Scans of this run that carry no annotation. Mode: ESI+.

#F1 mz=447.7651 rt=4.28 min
'133.0851': 100.0
'144.0757': 74.6
'177.1141': 46.2

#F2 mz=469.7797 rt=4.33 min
'133.0862': 100.0
'177.1110': 49.8
'89.0602': 32.4

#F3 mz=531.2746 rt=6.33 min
'437.1933': 100.0
'119.0851': 57.0
'438.1982': 35.7
'133.0652': 8.6
'118.0856': 7.5
'111.0435': 6.3
'135.0804': 5.0
'438.1453': 4.8

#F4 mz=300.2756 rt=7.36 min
'298.3462': 100.0
'158.1899': 15.0
'186.2191': 8.2
'140.1445': 3.8

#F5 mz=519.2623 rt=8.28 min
'519.2611': 100.0
'363.1735': 37.5
'307.1085': 18.1
'419.2327': 10.9
'364.1719': 7.4
'251.0479': 7.1
'308.1118': 5.3

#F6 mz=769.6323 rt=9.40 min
'184.0731': 100.0
'769.6342': 24.0
'603.5393': 3.0
'625.5137': 2.9
'185.0786': 2.8
'164.0081': 2.7
'766.5376': 2.6

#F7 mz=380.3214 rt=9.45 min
'184.0739': 100.0
'236.2364': 62.5
'237.2410': 11.4
'124.9978': 9.0
'86.0964': 4.3
'264.2677': 4.2
'185.0768': 4.1
'340.3583': 3.8

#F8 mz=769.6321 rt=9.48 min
'184.0732': 100.0
'769.6340': 24.1
'264.2662': 3.5
'185.0742': 2.9
'164.0085': 2.7
'629.5501': 2.4
'766.5287': 2.4
'603.5380': 2.3
'631.5672': 2.3
'86.0954': 2.2

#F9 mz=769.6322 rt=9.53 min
'184.0734': 100.0
'769.6307': 31.2
'274.0914': 3.7
'603.5278': 3.5
'185.0771': 3.3
'465.3885': 2.8
'164.0086': 2.7
'146.9816': 2.6
'487.3723': 2.5

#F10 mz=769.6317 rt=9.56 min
'184.0734': 100.0
'769.6315': 30.9
'185.0764': 3.9
'629.5524': 2.4
'274.0873': 2.3
'603.5384': 2.3
'766.5387': 2.1
'164.0085': 2.1

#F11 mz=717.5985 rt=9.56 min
'184.0732': 100.0
'717.5989': 39.6
'575.5031': 29.4
'577.5237': 25.3
'576.5096': 18.3
'578.5222': 11.2
'579.5316': 6.0
'439.3775': 5.6
'185.0798': 4.6
'411.3453': 4.5
'337.2740': 3.1
'239.2410': 2.9
'440.3837': 2.7
'580.5349': 2.6
'601.5252': 2.2

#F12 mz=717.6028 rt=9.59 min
'184.0732': 100.0
'717.5992': 28.1
'577.5203': 20.9
'575.4999': 19.4
'576.5070': 8.9
'578.5229': 7.8
'185.0757': 4.3
'239.2366': 3.7
'579.5342': 3.6
'439.3700': 3.0
'337.2614': 2.8
'461.3630': 2.1

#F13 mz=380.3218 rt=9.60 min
'184.0720': 100.0
'236.2372': 49.7
'124.9988': 11.9
'237.2386': 8.8
'86.0966': 8.6
'185.0832': 4.6
'236.1991': 3.8

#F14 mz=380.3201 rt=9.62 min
'184.0727': 100.0
'236.2367': 59.6
'237.2405': 20.9
'124.9977': 17.1
'264.2651': 6.7
'185.0714': 5.3
'82.0650': 4.2

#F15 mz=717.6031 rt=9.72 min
'184.0732': 100.0
'717.5993': 43.6
'577.5206': 32.5
'575.5032': 14.6
'439.3809': 9.4
'578.5211': 9.3
'576.5076': 8.4
'185.0755': 7.3
'265.2527': 5.0
'579.5244': 3.8
'239.2384': 3.5
'306.2778': 3.4
'601.5216': 3.4
'440.3829': 3.1
'580.5402': 2.9
'411.3379': 2.9
'599.5088': 2.8
'124.9979': 2.8
'313.2689': 2.6
'433.3334': 2.5
'577.4417': 2.5

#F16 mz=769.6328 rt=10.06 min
'184.0728': 100.0
'769.6349': 36.8
'629.5473': 11.4
'631.5650': 4.7
'630.5455': 4.6
'264.2664': 2.5
'185.0749': 2.3
'601.5217': 2.2
'467.4118': 2.1
'487.3814': 2.1
'603.5302': 2.1
'125.0010': 2.0
'274.0954': 2.0

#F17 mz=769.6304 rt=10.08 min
'184.0731': 100.0
'769.6322': 48.9
'629.5532': 15.0
'630.5479': 6.6
'631.5599': 4.1
'185.0744': 3.6
'465.3911': 3.6
'467.4029': 3.4
'601.5219': 2.7
'274.0910': 2.5
'264.2679': 2.3
'597.4877': 2.3
'575.5042': 2.3

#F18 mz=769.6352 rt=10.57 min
'769.6343': 100.0
'184.0729': 69.7
'575.5084': 6.9
'467.4104': 6.6
'155.1443': 6.3
'489.3858': 6.3
'601.5190': 6.2
'487.3769': 5.9
'513.3864': 5.4
'630.5637': 5.1
'597.4875': 4.2
'629.5471': 4.2
'491.4120': 4.1
'465.3935': 3.8

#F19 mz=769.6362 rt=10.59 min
'769.6342': 100.0
'184.0723': 64.3
'185.0761': 9.9
'465.4014': 6.2
'467.4072': 5.5
'597.4851': 5.1
'513.3895': 4.9
'468.4081': 4.6
'121.1007': 4.1
'155.1431': 3.9
'575.4938': 3.9

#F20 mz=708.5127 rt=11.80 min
'607.3912': 100.0
'551.3285': 96.9
'663.4534': 90.1
'495.2667': 53.7
'664.4555': 47.0
'608.3924': 41.5
'552.3310': 40.9
'496.2699': 23.8
'439.2026': 8.6
'553.3336': 7.6
'609.3945': 7.1
'665.4596': 5.7
'708.5084': 3.9
'497.2754': 3.3
'663.3401': 3.3
'440.2178': 3.0
'663.3694': 2.9
'552.2532': 2.2
'607.2936': 2.2

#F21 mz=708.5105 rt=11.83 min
'607.3920': 100.0
'663.4546': 88.1
'551.3281': 82.4
'495.2682': 63.5
'608.3936': 48.8
'664.4562': 38.0
'552.3317': 31.5
'496.2686': 25.7
'439.2055': 15.6
'665.4645': 11.5
'609.3898': 6.1
'497.2687': 5.2
'553.3381': 3.9
'708.5089': 3.3
'592.9655': 2.7

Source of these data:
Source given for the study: food metagenome
Mass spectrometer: maXis
Food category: beverage_nonalcoholic
Method: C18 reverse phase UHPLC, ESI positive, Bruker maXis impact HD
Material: beverage
Extract: ethanol-water (9:1)
Setting: liquid
Dataset: GFOP - Food - Beverage - Data set 1
